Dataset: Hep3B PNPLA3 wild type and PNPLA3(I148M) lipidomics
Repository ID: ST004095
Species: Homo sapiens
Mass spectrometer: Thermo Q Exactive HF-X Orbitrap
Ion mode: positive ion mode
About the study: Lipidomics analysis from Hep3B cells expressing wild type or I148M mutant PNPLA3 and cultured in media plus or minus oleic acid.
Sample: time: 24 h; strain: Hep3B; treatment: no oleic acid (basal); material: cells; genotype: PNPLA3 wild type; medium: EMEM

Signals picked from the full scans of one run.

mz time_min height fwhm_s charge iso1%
659.598 21.98 9.8e5 7 - -
1335.262 21.98 7.8e5 12 1 125
1073.022 21.98 7.4e5 7 - -
397.383 21.98 7.1e5 14 - -
1295.234 21.99 5.5e6 4 1 103
1599.496 21.99 1.9e6 5 - -
1278.207 21.99 1.3e6 7 1 125
1601.501 21.99 1.1e6 4 - -
656.634 21.99 9.3e5 4 - -
394.352 21.99 8.4e5 41 - -
739.572 21.99 7.5e5 84 - -
1625.510 21.99 7.2e5 7 1 112
681.617 21.99 6.1e5 5 - -
302.792 21.99 6.1e5 16 - -
1321.251 22.00 4.7e6 5 1 113
551.503 22.00 4.1e6 4 1 42
1877.742 22.00 3.4e6 6 1 151
633.581 22.00 1.4e6 7 - -
1935.844 22.00 1.2e6 4 - -
1573.480 22.00 9.6e5 6 1 125
935.794 22.00 9.3e5 7 - -
1959.849 22.00 9.0e5 4 1 136
848.770 22.00 7.4e5 29 - -
218.211 22.00 7.1e5 21 - -
1851.727 22.02 2.4e6 8 1 125
1347.265 22.02 1.8e6 4 1 89
944.307 22.02 1.1e6 7 - -
746.563 22.02 7.0e5 196 - -
688.521 22.02 6.8e5 119 - -
233.716 22.02 6.4e5 8 - -
1605.456 22.02 5.9e5 4 1 86
955.809 22.03 4.3e6 8 1 63
665.598 22.03 4.2e6 186 - -
926.581 22.03 1.6e6 7 - -
704.630 22.03 1.6e6 225 - -
943.291 22.03 1.6e6 6 - -
935.972 22.03 1.4e6 7 - -
927.572 22.03 1.0e6 6 - -
383.330 22.03 9.4e5 4 - -
634.585 22.03 9.3e5 9 - -
1412.300 22.03 8.2e5 4 - -
777.652 22.03 7.6e5 4 - -
990.905 22.05 4.9e6 8 1 69
985.885 22.05 3.8e6 11 - -
605.550 22.05 1.2e6 6 1 60
1689.540 22.05 8.3e5 11 - -
822.754 22.05 6.9e5 27 - -
1691.548 22.05 5.6e5 5 - -
575.503 22.06 8.8e5 5 - -
512.301 22.06 7.7e5 36 - -
635.597 22.08 6.1e6 6 1 37
607.566 22.08 2.7e6 5 1 46
1038.941 22.08 1.9e6 10 1 64
878.815 22.08 1.1e6 56 - -
734.681 22.08 8.1e5 4 - -
579.534 22.09 2.1e6 5 1 43
1825.710 22.09 2.0e6 4 1 137
900.911 22.09 7.4e5 5 - -
452.395 22.09 7.1e5 194 - -
916.924 22.09 6.4e5 5 - -
964.891 22.11 3.8e6 4 1 62
929.793 22.11 2.6e6 5 1 62
1799.693 22.11 1.3e6 4 1 129
549.488 22.11 1.2e6 5 1 32
565.567 22.11 9.9e5 223 - -
877.804 22.11 9.6e5 82 - -
1283.234 22.11 6.8e5 5 1 88
878.855 22.11 6.3e5 5 - -
1005.878 22.12 1.1e6 4 - -
408.368 22.12 6.2e5 193 - -
566.570 22.12 6.1e5 7 - -
1295.234 22.14 3.3e6 4 1 106
1934.836 22.14 9.3e5 4 - -
523.472 22.14 8.5e5 4 - -
1892.761 22.14 5.6e5 4 - -
979.866 22.15 3.5e6 6 1 73
1030.936 22.15 1.2e6 7 1 86
1027.942 22.15 7.8e5 5 - -
969.893 22.15 6.7e5 12 - -
995.840 22.17 1.1e6 6 1 72
1361.281 22.17 1.0e6 4 1 98
1026.942 22.17 7.4e5 9 - -
675.628 22.18 8.6e5 10 1 51
546.285 22.18 7.9e5 186 - -
953.851 22.20 2.4e6 10 1 70
1004.921 22.20 9.9e5 5 - -
717.613 22.20 9.7e5 21 - -
1090.974 22.20 6.4e5 5 1 95
969.827 22.20 6.1e5 8 1 68
1064.957 22.23 1.9e6 10 1 75
918.885 22.24 1.4e6 10 - -
537.535 22.24 1.1e6 208 - -
420.319 22.24 8.9e5 51 - -
1349.282 22.26 4.1e6 5 1 100
1380.249 22.26 3.1e6 6 1 110
1047.983 22.26 2.5e6 5 1 71
723.678 22.26 1.6e6 6 1 44
1358.271 22.26 1.5e6 5 1 89
257.226 22.26 1.3e6 5 - -
338.342 22.26 1.2e6 225 - -
313.143 22.26 1.2e6 44 - -
287.273 22.26 1.1e6 5 - -
273.185 22.26 1.0e6 24 1 22
752.691 22.26 9.9e5 5 1 65
215.180 22.26 8.3e5 5 - -
247.242 22.26 6.9e5 5 - -
1627.526 22.26 6.6e5 5 1 97
739.704 22.26 5.6e5 73 1 48
243.211 22.28 1.5e6 5 - -
259.242 22.28 7.9e5 5 - -
273.257 22.28 7.3e5 5 - -
201.164 22.28 5.7e5 12 - -
619.602 22.29 2.3e6 5 1 42
722.681 22.29 1.8e6 5 - -
1401.313 22.29 1.7e6 7 1 125
919.887 22.29 1.1e6 13 1 41
679.635 22.29 9.3e5 20 1 61
748.696 22.31 3.2e6 5 1 57
1428.330 22.31 1.9e6 5 - -
1070.968 22.31 1.4e6 4 1 78
1036.927 22.31 8.1e5 5 1 94
1693.574 22.31 6.0e5 5 1 139
1019.897 22.32 4.5e6 4 1 77
1041.957 22.32 3.1e6 6 1 83
593.587 22.32 1.4e6 7 1 43
1035.872 22.32 1.2e6 5 1 69
1667.559 22.32 1.1e6 4 1 99
927.834 22.32 9.1e5 5 1 66
644.494 22.32 8.7e5 196 - -
1986.840 22.32 8.0e5 4 - -
1044.952 22.34 3.9e6 4 1 84
1009.856 22.34 3.3e6 5 1 74
1959.819 22.34 1.4e6 4 1 126
979.902 22.34 1.1e6 5 - -
1031.972 22.34 9.0e5 15 - -
605.549 22.34 7.0e5 5 - -
204.098 22.34 6.9e5 185 - -
1038.940 22.35 2.8e6 6 1 73
866.853 22.35 2.6e6 5 1 69
715.661 22.35 1.9e6 7 1 53
998.083 22.35 7.7e5 8 1 84
1040.955 22.36 2.3e6 8 - -
282.279 22.36 1.4e6 186 - -
391.284 22.36 1.4e6 16 1 27
747.661 22.36 1.3e6 70 - -
1027.912 22.36 1.2e6 169 1 62
661.613 22.36 9.3e5 8 - -
663.639 22.36 9.2e5 15 - -
481.443 22.36 5.8e5 27 - -
383.367 22.38 2.4e6 9 1 30
1427.329 22.38 1.9e6 4 - -
1363.297 22.38 1.4e6 7 1 98
707.605 22.38 1.3e6 190 - -
1641.544 22.38 1.3e6 7 1 143
1005.857 22.38 1.2e6 11 - -
579.535 22.38 1.1e6 4 - -
1429.335 22.38 1.1e6 5 - -
247.242 22.38 7.1e5 4 - -
779.668 22.38 6.7e5 4 - -
1306.240 22.39 5.4e6 5 1 99
1980.837 22.39 2.1e6 5 1 162
1616.531 22.39 1.9e6 8 - -
257.226 22.39 1.2e6 6 - -
259.242 22.39 1.0e6 5 - -
215.179 22.39 8.7e5 6 - -
737.696 22.39 6.9e5 5 - -
1618.535 22.39 6.5e5 5 - -
233.226 22.39 5.7e5 7 - -
746.658 22.41 3.9e6 184 - -
1328.219 22.41 3.0e6 6 1 120
800.728 22.41 1.7e6 5 1 63
243.211 22.41 1.4e6 5 - -
287.273 22.41 1.0e6 6 - -
219.650 22.41 8.9e5 5 - -
1021.964 22.41 7.7e5 5 1 77
203.179 22.41 7.1e5 5 - -
217.195 22.41 6.0e5 4 - -
1006.861 22.42 1.0e6 8 - -
1615.527 22.44 2.0e6 7 - -
1012.925 22.44 1.9e6 5 1 68
603.535 22.44 1.3e6 5 1 57
1617.535 22.44 1.3e6 7 - -
1620.482 22.44 5.6e5 5 1 157
703.626 22.45 5.8e6 253 - -
689.644 22.45 4.4e6 11 1 53
1933.806 22.45 1.5e6 5 1 151
384.326 22.45 1.1e6 192 - -
637.624 22.45 8.5e5 15 - -
672.526 22.45 8.0e5 60 - -
214.346 22.45 7.9e5 7 - -
903.820 22.45 6.7e5 39 - -
659.513 22.45 5.8e5 39 - -
577.519 22.47 4.3e6 5 1 36
1907.790 22.47 4.2e6 4 1 115
983.833 22.47 3.7e6 4 1 55
1005.954 22.47 1.4e6 17 1 40
954.232 22.47 1.1e6 5 - -
971.709 22.47 1.1e6 5 - -
352.246 22.47 9.7e5 169 - -
972.726 22.47 7.6e5 5 - -
